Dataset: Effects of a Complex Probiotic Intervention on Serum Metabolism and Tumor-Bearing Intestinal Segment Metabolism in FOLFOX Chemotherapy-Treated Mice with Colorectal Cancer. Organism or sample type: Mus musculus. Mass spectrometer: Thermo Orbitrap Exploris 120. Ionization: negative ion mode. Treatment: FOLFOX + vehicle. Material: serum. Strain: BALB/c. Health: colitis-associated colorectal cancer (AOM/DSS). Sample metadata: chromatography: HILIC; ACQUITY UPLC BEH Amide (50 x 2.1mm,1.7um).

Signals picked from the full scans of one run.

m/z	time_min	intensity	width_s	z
795.638	1.62	1.6e5	4	-
781.670	1.62	1.3e5	3	3
91.068	1.62	1.1e5	3	-
947.752	1.62	1.1e5	4	-
799.507	1.63	3.2e5	7	1
1078.513	1.63	3.0e5	27	-
930.260	1.63	2.5e5	28	2
1010.761	1.63	2.4e5	27	-
784.501	1.63	2.4e5	28	-
798.511	1.63	2.4e5	7	-
1077.017	1.63	2.3e5	28	-
1016.343	1.63	2.1e5	28	-
1145.267	1.63	2.1e5	27	-
1065.263	1.63	2.0e5	24	-
731.498	1.63	2.0e5	28	-
892.504	1.63	1.9e5	8	-
948.502	1.63	1.8e5	8	-
1144.268	1.63	1.7e5	22	-
516.656	1.63	1.6e5	5	-
1076.015	1.63	1.6e5	5	-
291.208	1.63	1.5e5	24	-
1146.765	1.63	1.4e5	28	-
729.001	1.63	1.3e5	7	-
906.253	1.63	1.3e5	8	-
1090.768	1.63	1.3e5	5	-
943.509	1.64	7.3e5	28	2
944.757	1.64	3.1e5	28	2
1011.759	1.64	3.0e5	22	2
1050.516	1.64	2.2e5	27	-
947.252	1.64	2.1e5	5	-
732.497	1.64	2.0e5	5	-
1020.005	1.64	1.7e5	29	-
1157.017	1.64	1.4e5	6	-
1013.013	1.64	1.1e5	3	-
1054.009	1.65	5.0e5	29	-
1080.011	1.65	2.4e5	27	-
932.755	1.65	2.2e5	25	-
729.501	1.65	2.2e5	27	-
946.674	1.65	1.9e5	28	3
1017.676	1.65	1.2e5	4	-
